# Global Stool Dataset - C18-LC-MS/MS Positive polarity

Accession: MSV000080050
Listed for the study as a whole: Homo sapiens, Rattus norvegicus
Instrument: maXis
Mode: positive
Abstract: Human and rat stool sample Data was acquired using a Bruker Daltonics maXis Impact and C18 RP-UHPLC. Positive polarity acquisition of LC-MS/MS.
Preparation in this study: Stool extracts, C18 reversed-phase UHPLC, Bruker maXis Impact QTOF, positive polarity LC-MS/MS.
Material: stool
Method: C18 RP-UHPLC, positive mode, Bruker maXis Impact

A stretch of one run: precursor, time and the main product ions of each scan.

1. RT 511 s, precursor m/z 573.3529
```text
  95.0512 (rel. 8)
  146.0580 (rel. 20)
  148.0761 (rel. 28)
  155.0691 (rel. 13)
  162.1529 (rel. 7)
  168.1028 (rel. 10)
  177.0550 (rel. 8)
  202.0892 (rel. 100)
  203.0906 (rel. 22)
  218.1263 (rel. 7)
  269.1577 (rel. 11)
  275.1653 (rel. 8)
  281.1642 (rel. 9)
  315.1717 (rel. 73)
  316.1825 (rel. 13)
  327.1745 (rel. 31)
  328.1754 (rel. 14)
  329.1889 (rel. 11)
  333.0146 (rel. 8)
  337.2045 (rel. 8)
  375.2249 (rel. 10)
  452.3495 (rel. 10)
  485.3307 (rel. 7)
  553.3574 (rel. 10)
  570.3085 (rel. 10)
  571.3104 (rel. 9)
  571.3809 (rel. 9)
  573.3464 (rel. 22)
```

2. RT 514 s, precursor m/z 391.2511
```text
  95.0874 (rel. 48)
  112.0797 (rel. 23)
  113.0768 (rel. 22)
  119.0866 (rel. 48)
  122.1001 (rel. 25)
  135.1190 (rel. 36)
  137.0944 (rel. 24)
  145.1024 (rel. 36)
  147.0871 (rel. 30)
  147.1183 (rel. 31)
  149.1313 (rel. 31)
  157.1069 (rel. 30)
  161.1367 (rel. 35)
  169.1044 (rel. 25)
  197.1364 (rel. 29)
  205.0905 (rel. 29)
  259.1757 (rel. 33)
  276.1450 (rel. 27)
  309.2620 (rel. 23)
  313.2257 (rel. 31)
  331.2278 (rel. 35)
  333.2487 (rel. 36)
  337.2553 (rel. 28)
  372.2935 (rel. 28)
  373.2419 (rel. 71)
  389.2284 (rel. 26)
  389.2701 (rel. 28)
  391.2527 (rel. 100)
```

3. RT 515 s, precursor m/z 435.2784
```text
  107.0865 (rel. 8)
  119.0910 (rel. 10)
  133.1037 (rel. 9)
  135.1195 (rel. 8)
  147.0466 (rel. 10)
  147.1227 (rel. 14)
  148.0480 (rel. 9)
  149.1337 (rel. 13)
  153.0563 (rel. 9)
  159.1213 (rel. 10)
  161.1352 (rel. 8)
  163.1046 (rel. 8)
  179.1434 (rel. 7)
  191.1085 (rel. 9)
  194.0907 (rel. 7)
  215.1863 (rel. 7)
  273.2251 (rel. 8)
  295.1539 (rel. 17)
  309.1774 (rel. 8)
  333.2463 (rel. 13)
  357.2477 (rel. 9)
  357.2981 (rel. 11)
  375.2571 (rel. 10)
  376.2760 (rel. 8)
  397.3116 (rel. 7)
  431.2533 (rel. 13)
  433.2634 (rel. 8)
  435.2775 (rel. 100)
```

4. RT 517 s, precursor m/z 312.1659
```text
  50.9776 (rel. 8)
  71.9958 (rel. 9)
  103.0587 (rel. 9)
  105.0741 (rel. 14)
  106.0845 (rel. 9)
  119.0838 (rel. 10)
  131.0488 (rel. 16)
  138.0974 (rel. 15)
  141.0720 (rel. 79)
  142.0749 (rel. 18)
  151.0971 (rel. 8)
  151.1190 (rel. 8)
  161.0623 (rel. 21)
  161.0892 (rel. 9)
  164.1258 (rel. 9)
  169.0675 (rel. 100)
  197.0643 (rel. 15)
  198.0701 (rel. 9)
  199.0763 (rel. 26)
  199.1584 (rel. 10)
  200.0768 (rel. 17)
  209.1106 (rel. 8)
  211.0707 (rel. 9)
  227.0734 (rel. 26)
  228.0822 (rel. 15)
  255.0721 (rel. 10)
  256.0801 (rel. 12)
  258.2067 (rel. 8)
```

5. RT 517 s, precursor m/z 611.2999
```text
  82.8812 (rel. 14)
  107.0900 (rel. 19)
  133.0889 (rel. 15)
  152.8663 (rel. 14)
  161.1396 (rel. 13)
  163.1240 (rel. 13)
  163.1722 (rel. 12)
  166.1027 (rel. 13)
  180.0977 (rel. 20)
  237.1533 (rel. 13)
  246.1400 (rel. 16)
  256.1059 (rel. 17)
  268.1903 (rel. 13)
  279.2008 (rel. 18)
  285.1968 (rel. 29)
  324.8926 (rel. 14)
  328.1538 (rel. 14)
  337.2361 (rel. 18)
  383.6843 (rel. 13)
  384.2542 (rel. 13)
  468.2352 (rel. 12)
  477.2116 (rel. 12)
  484.2800 (rel. 28)
  552.2989 (rel. 15)
  593.3373 (rel. 14)
  609.3457 (rel. 32)
  609.4016 (rel. 18)
  611.2943 (rel. 100)
```

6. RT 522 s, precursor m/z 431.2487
```text
  91.0562 (rel. 27)
  105.0728 (rel. 41)
  107.0851 (rel. 38)
  119.0873 (rel. 23)
  121.1036 (rel. 31)
  133.1035 (rel. 44)
  135.1187 (rel. 33)
  145.1050 (rel. 42)
  147.1172 (rel. 32)
  149.0982 (rel. 33)
  151.0764 (rel. 29)
  159.1218 (rel. 25)
  161.1347 (rel. 24)
  173.1389 (rel. 31)
  177.0928 (rel. 26)
  189.1636 (rel. 24)
  195.1419 (rel. 39)
  201.1689 (rel. 27)
  207.1406 (rel. 25)
  215.1809 (rel. 43)
  219.1680 (rel. 24)
  227.1813 (rel. 31)
  253.2069 (rel. 24)
  261.1796 (rel. 24)
  329.2109 (rel. 44)
  357.2797 (rel. 30)
  397.3211 (rel. 36)
  431.2464 (rel. 100)
```

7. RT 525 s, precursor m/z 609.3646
```text
  126.0920 (rel. 5)
  144.0821 (rel. 6)
  147.1186 (rel. 5)
  151.0798 (rel. 5)
  159.1271 (rel. 5)
  168.1055 (rel. 6)
  173.1019 (rel. 4)
  189.0939 (rel. 6)
  259.1397 (rel. 6)
  269.1635 (rel. 5)
  287.1679 (rel. 7)
  288.1753 (rel. 5)
  300.1535 (rel. 5)
  308.0612 (rel. 4)
  315.1413 (rel. 4)
  315.1718 (rel. 5)
  316.1614 (rel. 5)
  339.2531 (rel. 5)
  484.2771 (rel. 100)
  485.2803 (rel. 43)
  486.2823 (rel. 7)
  609.3621 (rel. 38)
```

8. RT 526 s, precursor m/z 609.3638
```text
  126.0992 (rel. 24)
  135.1188 (rel. 8)
  138.1018 (rel. 6)
  157.1423 (rel. 7)
  161.1040 (rel. 7)
  180.1060 (rel. 9)
  243.1441 (rel. 6)
  256.1501 (rel. 6)
  259.1301 (rel. 7)
  269.1570 (rel. 10)
  270.1604 (rel. 9)
  286.1364 (rel. 6)
  287.1709 (rel. 7)
  297.1261 (rel. 6)
  357.2823 (rel. 8)
  373.2390 (rel. 6)
  375.2520 (rel. 7)
  431.2603 (rel. 7)
  470.2692 (rel. 6)
  482.2576 (rel. 7)
  484.2762 (rel. 100)
  485.2780 (rel. 38)
  486.2801 (rel. 8)
  520.1199 (rel. 6)
  561.3997 (rel. 7)
  606.4122 (rel. 6)
  607.4315 (rel. 9)
  609.3633 (rel. 33)
```

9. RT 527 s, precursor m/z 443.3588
```text
  109.1077 (rel. 20)
  123.0837 (rel. 15)
  127.0720 (rel. 23)
  133.1038 (rel. 19)
  135.1222 (rel. 16)
  144.0668 (rel. 15)
  145.0681 (rel. 19)
  145.0996 (rel. 16)
  149.0222 (rel. 14)
  149.1004 (rel. 19)
  151.0807 (rel. 24)
  151.1163 (rel. 13)
  165.0925 (rel. 100)
  167.1019 (rel. 13)
  172.9763 (rel. 13)
  174.0699 (rel. 13)
  175.1110 (rel. 17)
  187.1180 (rel. 13)
  191.1092 (rel. 19)
  203.1165 (rel. 30)
  215.1796 (rel. 18)
  216.0934 (rel. 14)
  225.1566 (rel. 14)
  225.1640 (rel. 19)
  241.1902 (rel. 13)
  270.2024 (rel. 13)
  349.2034 (rel. 13)
  441.2545 (rel. 13)
```

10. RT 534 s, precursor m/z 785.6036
```text
  207.1418 (rel. 5)
  215.1848 (rel. 5)
  275.1986 (rel. 4)
  321.2576 (rel. 5)
  339.2737 (rel. 10)
  340.2726 (rel. 4)
  357.2831 (rel. 100)
  358.2867 (rel. 31)
  375.2953 (rel. 6)
```

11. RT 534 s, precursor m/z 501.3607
```text
  119.0160 (rel. 5)
  119.0898 (rel. 5)
  121.1021 (rel. 8)
  136.0789 (rel. 5)
  150.0670 (rel. 5)
  165.1289 (rel. 6)
  167.0461 (rel. 5)
  180.1044 (rel. 7)
  187.1445 (rel. 7)
  203.1175 (rel. 6)
  203.1827 (rel. 11)
  235.1327 (rel. 5)
  252.1471 (rel. 5)
  259.2350 (rel. 6)
  332.2703 (rel. 6)
  335.2455 (rel. 5)
  337.2791 (rel. 8)
  347.1958 (rel. 6)
  349.2389 (rel. 5)
  355.1635 (rel. 5)
  368.1689 (rel. 5)
  387.3029 (rel. 6)
  409.3114 (rel. 9)
  460.2797 (rel. 5)
  470.3387 (rel. 5)
  499.3094 (rel. 11)
  499.3630 (rel. 18)
  501.3627 (rel. 100)
```

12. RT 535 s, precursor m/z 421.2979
```text
  91.0570 (rel. 20)
  107.0880 (rel. 36)
  120.0026 (rel. 17)
  133.1019 (rel. 17)
  135.1216 (rel. 35)
  145.1035 (rel. 22)
  147.1208 (rel. 21)
  149.0975 (rel. 30)
  151.0778 (rel. 100)
  152.0779 (rel. 17)
  165.0928 (rel. 16)
  168.1009 (rel. 20)
  171.0831 (rel. 17)
  177.0945 (rel. 37)
  180.0970 (rel. 19)
  187.0766 (rel. 18)
  191.1080 (rel. 28)
  192.1142 (rel. 17)
  196.1060 (rel. 17)
  200.1546 (rel. 20)
  205.1244 (rel. 21)
  223.1270 (rel. 17)
  234.1328 (rel. 17)
  242.1368 (rel. 18)
  327.2360 (rel. 26)
  336.2242 (rel. 19)
  419.2766 (rel. 55)
  421.2964 (rel. 63)
```

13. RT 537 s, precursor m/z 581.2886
```text
  105.0139 (rel. 9)
  107.0484 (rel. 9)
  109.1025 (rel. 13)
  119.0920 (rel. 11)
  133.0957 (rel. 9)
  155.0732 (rel. 15)
  172.1065 (rel. 8)
  175.0842 (rel. 8)
  179.0481 (rel. 19)
  201.0274 (rel. 9)
  216.0813 (rel. 8)
  226.0883 (rel. 11)
  259.1007 (rel. 8)
  279.1222 (rel. 8)
  281.2503 (rel. 8)
  283.1297 (rel. 11)
  287.1999 (rel. 11)
  291.2226 (rel. 8)
  305.2306 (rel. 9)
  320.2964 (rel. 8)
  338.1808 (rel. 9)
  366.6682 (rel. 9)
  481.3219 (rel. 9)
  537.2556 (rel. 24)
  561.3466 (rel. 8)
  563.2695 (rel. 9)
  579.3353 (rel. 11)
  581.2827 (rel. 100)
```

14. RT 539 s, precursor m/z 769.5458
```text
  129.1024 (rel. 16)
  136.0742 (rel. 13)
  161.1354 (rel. 15)
  165.0911 (rel. 27)
  168.1001 (rel. 19)
  180.1065 (rel. 16)
  211.1366 (rel. 15)
  328.1561 (rel. 21)
  347.2170 (rel. 15)
  375.2551 (rel. 100)
  376.2598 (rel. 13)
  377.2727 (rel. 13)
  379.2821 (rel. 14)
  417.2506 (rel. 20)
  590.4287 (rel. 85)
  591.4330 (rel. 48)
  592.4356 (rel. 14)
  593.4521 (rel. 12)
  608.4374 (rel. 53)
  609.4317 (rel. 23)
  624.4392 (rel. 15)
  626.4532 (rel. 23)
  627.4499 (rel. 17)
  715.5167 (rel. 50)
  716.5183 (rel. 27)
  731.5149 (rel. 12)
  733.5408 (rel. 19)
  767.3990 (rel. 16)
```

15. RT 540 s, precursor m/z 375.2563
```text
  107.0865 (rel. 9)
  109.1016 (rel. 10)
  119.0869 (rel. 10)
  121.1063 (rel. 18)
  123.0462 (rel. 9)
  131.0858 (rel. 15)
  133.1016 (rel. 16)
  135.1192 (rel. 14)
  147.1200 (rel. 15)
  148.1190 (rel. 12)
  149.1347 (rel. 13)
  151.0754 (rel. 9)
  159.1178 (rel. 16)
  169.1046 (rel. 11)
  173.1322 (rel. 11)
  175.1484 (rel. 9)
  191.1086 (rel. 9)
  202.0944 (rel. 9)
  241.1625 (rel. 11)
  249.1897 (rel. 12)
  261.1876 (rel. 15)
  315.2334 (rel. 13)
  319.2434 (rel. 15)
  337.2685 (rel. 14)
  338.2610 (rel. 10)
  355.2682 (rel. 17)
  357.2861 (rel. 14)
  375.2562 (rel. 100)
```

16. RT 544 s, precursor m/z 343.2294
```text
  95.0879 (rel. 24)
  105.0698 (rel. 20)
  109.1032 (rel. 18)
  119.0834 (rel. 27)
  121.0996 (rel. 18)
  128.0462 (rel. 13)
  135.1181 (rel. 16)
  137.0601 (rel. 14)
  143.0887 (rel. 13)
  149.1389 (rel. 24)
  154.0700 (rel. 16)
  163.1507 (rel. 23)
  169.1105 (rel. 15)
  172.1090 (rel. 13)
  174.0994 (rel. 16)
  175.1475 (rel. 14)
  177.1672 (rel. 17)
  186.9762 (rel. 13)
  200.8134 (rel. 13)
  223.1303 (rel. 16)
  224.1345 (rel. 13)
  228.1224 (rel. 15)
  236.1051 (rel. 14)
  243.1389 (rel. 13)
  252.1411 (rel. 16)
  253.1449 (rel. 18)
  269.1101 (rel. 15)
  343.2270 (rel. 100)
```

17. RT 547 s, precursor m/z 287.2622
```text
  56.0328 (rel. 11)
  91.0524 (rel. 15)
  93.0735 (rel. 20)
  94.0131 (rel. 12)
  95.0867 (rel. 73)
  97.0687 (rel. 10)
  97.1031 (rel. 17)
  107.0879 (rel. 67)
  109.1024 (rel. 100)
  110.1051 (rel. 26)
  111.1184 (rel. 15)
  121.1015 (rel. 60)
  122.1031 (rel. 11)
  123.1155 (rel. 26)
  125.0992 (rel. 11)
  125.9494 (rel. 10)
  133.1046 (rel. 10)
  135.1189 (rel. 48)
  147.0836 (rel. 10)
  149.1357 (rel. 17)
  165.0934 (rel. 24)
  165.1658 (rel. 18)
  191.1771 (rel. 12)
  215.1444 (rel. 13)
  219.2076 (rel. 11)
  237.0160 (rel. 12)
  243.2194 (rel. 16)
  280.0396 (rel. 11)
```

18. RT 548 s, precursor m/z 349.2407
```text
  76.9138 (rel. 6)
  98.9810 (rel. 9)
  102.9717 (rel. 6)
  117.0724 (rel. 6)
  124.0958 (rel. 6)
  127.8976 (rel. 6)
  133.0993 (rel. 7)
  135.1392 (rel. 6)
  140.0377 (rel. 11)
  142.1200 (rel. 6)
  147.1158 (rel. 9)
  148.0770 (rel. 6)
  151.0120 (rel. 7)
  154.1068 (rel. 6)
  162.1017 (rel. 6)
  163.0699 (rel. 6)
  165.0909 (rel. 17)
  177.0770 (rel. 7)
  197.1380 (rel. 6)
  199.1491 (rel. 7)
  208.9904 (rel. 6)
  215.0889 (rel. 8)
  255.2055 (rel. 6)
  265.0699 (rel. 7)
  265.1441 (rel. 7)
  309.2268 (rel. 7)
  325.1635 (rel. 6)
  349.2407 (rel. 100)
```

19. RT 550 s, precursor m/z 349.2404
```text
  93.9879 (rel. 10)
  95.0876 (rel. 10)
  98.9756 (rel. 10)
  109.1003 (rel. 11)
  110.1054 (rel. 9)
  119.0832 (rel. 10)
  121.0281 (rel. 10)
  129.0963 (rel. 10)
  131.0787 (rel. 10)
  135.1359 (rel. 10)
  145.0664 (rel. 9)
  153.0844 (rel. 12)
  158.9987 (rel. 9)
  165.0896 (rel. 23)
  165.1222 (rel. 10)
  166.0891 (rel. 11)
  179.0463 (rel. 10)
  182.1157 (rel. 9)
  185.0837 (rel. 10)
  197.0981 (rel. 9)
  211.1366 (rel. 10)
  219.0639 (rel. 13)
  254.2155 (rel. 13)
  256.0793 (rel. 9)
  260.1029 (rel. 9)
  316.1156 (rel. 10)
  326.1785 (rel. 10)
  349.2400 (rel. 100)
```

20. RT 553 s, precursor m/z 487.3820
```text
  135.1158 (rel. 8)
  144.0816 (rel. 8)
  147.1221 (rel. 8)
  161.0927 (rel. 17)
  165.0914 (rel. 8)
  166.1967 (rel. 9)
  175.1519 (rel. 18)
  189.2141 (rel. 8)
  195.1217 (rel. 11)
  197.1344 (rel. 8)
  203.1116 (rel. 8)
  205.1242 (rel. 10)
  246.1512 (rel. 8)
  274.1298 (rel. 9)
  341.2691 (rel. 8)
  347.2364 (rel. 9)
  353.1956 (rel. 9)
  364.3285 (rel. 9)
  370.1604 (rel. 9)
  377.2191 (rel. 9)
  395.3493 (rel. 9)
  411.2240 (rel. 12)
  454.3538 (rel. 10)
  468.3317 (rel. 11)
  469.3337 (rel. 9)
  473.3307 (rel. 8)
  484.3315 (rel. 8)
  487.3798 (rel. 100)
```

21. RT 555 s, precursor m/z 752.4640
```text
  149.0630 (rel. 10)
  151.0768 (rel. 14)
  162.0233 (rel. 11)
  163.0216 (rel. 7)
  165.0939 (rel. 29)
  166.0951 (rel. 12)
  177.0967 (rel. 7)
  179.0491 (rel. 43)
  179.1128 (rel. 9)
  180.0523 (rel. 9)
  180.1057 (rel. 13)
  213.0268 (rel. 8)
  233.0619 (rel. 25)
  293.1851 (rel. 7)
  304.1443 (rel. 7)
  308.0939 (rel. 100)
  309.0979 (rel. 18)
  310.1030 (rel. 8)
  315.0774 (rel. 8)
  349.2376 (rel. 8)
  377.2721 (rel. 10)
  381.2815 (rel. 7)
  417.2704 (rel. 13)
  427.2501 (rel. 8)
  427.2855 (rel. 18)
  428.2915 (rel. 9)
  433.2611 (rel. 8)
  442.0952 (rel. 9)
```

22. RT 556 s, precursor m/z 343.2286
```text
  91.0577 (rel. 10)
  105.0362 (rel. 10)
  105.0725 (rel. 24)
  138.0777 (rel. 11)
  144.0989 (rel. 11)
  155.1176 (rel. 12)
  156.0846 (rel. 11)
  157.0983 (rel. 10)
  172.0098 (rel. 12)
  174.0729 (rel. 12)
  187.1464 (rel. 19)
  207.9799 (rel. 12)
  208.1290 (rel. 13)
  215.1062 (rel. 13)
  221.1355 (rel. 14)
  222.1181 (rel. 11)
  227.1719 (rel. 10)
  229.0895 (rel. 11)
  241.0600 (rel. 10)
  241.1526 (rel. 12)
  249.2232 (rel. 10)
  255.1767 (rel. 12)
  272.1324 (rel. 11)
  282.1462 (rel. 11)
  285.2524 (rel. 10)
  289.1736 (rel. 10)
  341.2058 (rel. 14)
  343.2291 (rel. 100)
```

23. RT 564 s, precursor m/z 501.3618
```text
  63.9192 (rel. 5)
  96.0768 (rel. 5)
  109.1045 (rel. 6)
  120.0527 (rel. 6)
  165.0907 (rel. 6)
  181.0922 (rel. 6)
  187.1489 (rel. 6)
  189.1637 (rel. 5)
  199.1216 (rel. 6)
  202.0221 (rel. 6)
  206.0781 (rel. 5)
  217.1274 (rel. 5)
  221.0948 (rel. 5)
  224.0977 (rel. 9)
  234.1267 (rel. 5)
  264.2824 (rel. 7)
  283.1181 (rel. 6)
  299.1730 (rel. 6)
  334.1898 (rel. 5)
  335.2590 (rel. 5)
  339.1989 (rel. 5)
  356.2920 (rel. 5)
  393.8924 (rel. 5)
  445.2769 (rel. 9)
  498.3046 (rel. 9)
  498.3649 (rel. 6)
  499.3782 (rel. 33)
  501.3590 (rel. 100)
```

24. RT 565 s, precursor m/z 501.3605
```text
  95.0876 (rel. 4)
  98.0586 (rel. 4)
  119.0831 (rel. 6)
  125.0998 (rel. 4)
  131.0925 (rel. 6)
  132.0877 (rel. 4)
  134.1116 (rel. 4)
  135.1228 (rel. 5)
  139.1075 (rel. 4)
  159.0820 (rel. 4)
  168.1060 (rel. 4)
  203.1106 (rel. 5)
  208.1490 (rel. 4)
  264.2624 (rel. 6)
  265.1343 (rel. 4)
  305.8276 (rel. 4)
  330.1408 (rel. 5)
  335.2604 (rel. 4)
  382.1945 (rel. 4)
  416.3212 (rel. 5)
  424.9160 (rel. 4)
  446.8134 (rel. 4)
  456.7251 (rel. 4)
  483.3512 (rel. 5)
  485.3547 (rel. 4)
  498.3755 (rel. 4)
  499.3676 (rel. 14)
  501.3634 (rel. 100)
```

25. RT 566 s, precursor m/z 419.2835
```text
  95.0876 (rel. 10)
  120.0918 (rel. 12)
  129.0692 (rel. 9)
  134.0966 (rel. 9)
  140.0423 (rel. 10)
  145.1018 (rel. 9)
  149.1308 (rel. 9)
  159.1165 (rel. 9)
  161.1365 (rel. 12)
  165.0890 (rel. 14)
  174.0697 (rel. 10)
  177.1575 (rel. 14)
  180.0157 (rel. 12)
  189.1329 (rel. 10)
  190.1695 (rel. 9)
  205.1197 (rel. 9)
  206.1109 (rel. 9)
  219.1777 (rel. 9)
  224.1555 (rel. 9)
  233.1604 (rel. 9)
  265.1992 (rel. 12)
  267.1711 (rel. 10)
  317.1768 (rel. 11)
  359.2594 (rel. 29)
  369.2356 (rel. 9)
  399.3358 (rel. 11)
  417.2664 (rel. 23)
  419.2813 (rel. 100)
```

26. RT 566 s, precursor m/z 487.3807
```text
  97.1044 (rel. 15)
  99.0512 (rel. 13)
  104.0647 (rel. 16)
  119.0844 (rel. 14)
  121.1200 (rel. 14)
  121.1506 (rel. 16)
  137.0904 (rel. 15)
  147.1182 (rel. 14)
  158.1301 (rel. 15)
  161.1356 (rel. 17)
  162.0915 (rel. 13)
  173.1298 (rel. 19)
  177.1668 (rel. 44)
  187.0396 (rel. 20)
  187.1502 (rel. 21)
  205.1271 (rel. 17)
  215.1442 (rel. 19)
  221.1479 (rel. 14)
  227.1803 (rel. 22)
  233.1573 (rel. 13)
  250.1248 (rel. 16)
  255.2037 (rel. 17)
  293.2292 (rel. 13)
  321.2839 (rel. 14)
  424.2159 (rel. 14)
  466.4667 (rel. 14)
  485.3666 (rel. 64)
  487.3823 (rel. 100)
```

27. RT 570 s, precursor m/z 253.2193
```text
  107.0903 (rel. 11)
  116.9389 (rel. 9)
  121.1023 (rel. 17)
  125.0606 (rel. 16)
  125.0962 (rel. 9)
  133.1131 (rel. 10)
  143.0692 (rel. 13)
  146.0470 (rel. 10)
  149.0628 (rel. 10)
  156.0662 (rel. 10)
  159.9272 (rel. 10)
  163.0138 (rel. 9)
  170.0834 (rel. 15)
  181.0753 (rel. 32)
  187.1061 (rel. 10)
  188.0874 (rel. 26)
  189.0939 (rel. 47)
  191.1065 (rel. 14)
  195.0949 (rel. 22)
  196.1026 (rel. 100)
  201.0871 (rel. 10)
  202.0898 (rel. 16)
  203.1077 (rel. 12)
  205.1055 (rel. 15)
  207.0915 (rel. 16)
  216.1042 (rel. 10)
  217.1067 (rel. 14)
  226.1129 (rel. 44)
```

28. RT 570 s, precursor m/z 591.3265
```text
  180.1033 (rel. 58)
  181.1066 (rel. 6)
  271.1489 (rel. 5)
  299.1425 (rel. 100)
  300.1457 (rel. 21)
  301.1466 (rel. 4)
  305.1877 (rel. 5)
```

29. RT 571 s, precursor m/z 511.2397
```text
  107.0881 (rel. 2)
  133.0996 (rel. 3)
  149.0952 (rel. 2)
  159.0887 (rel. 2)
  165.0925 (rel. 8)
  180.1025 (rel. 3)
  187.1224 (rel. 2)
  190.1309 (rel. 2)
  201.1707 (rel. 2)
  205.1216 (rel. 2)
  263.1879 (rel. 2)
  311.2708 (rel. 3)
  337.2412 (rel. 2)
  357.2487 (rel. 3)
  383.3275 (rel. 3)
  385.1511 (rel. 3)
  393.2065 (rel. 2)
  394.2231 (rel. 3)
  408.2281 (rel. 2)
  438.2177 (rel. 3)
  451.2219 (rel. 3)
  452.2261 (rel. 13)
  453.2274 (rel. 7)
  467.3465 (rel. 3)
  493.2244 (rel. 4)
  493.3086 (rel. 2)
  496.2223 (rel. 2)
  511.2397 (rel. 100)
```

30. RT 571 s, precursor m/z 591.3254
```text
  180.1033 (rel. 54)
  181.1050 (rel. 10)
  182.1096 (rel. 5)
  271.1483 (rel. 4)
  299.1427 (rel. 100)
  299.1871 (rel. 9)
  300.1434 (rel. 24)
  301.1523 (rel. 8)
  465.2230 (rel. 5)
  466.2290 (rel. 5)
```
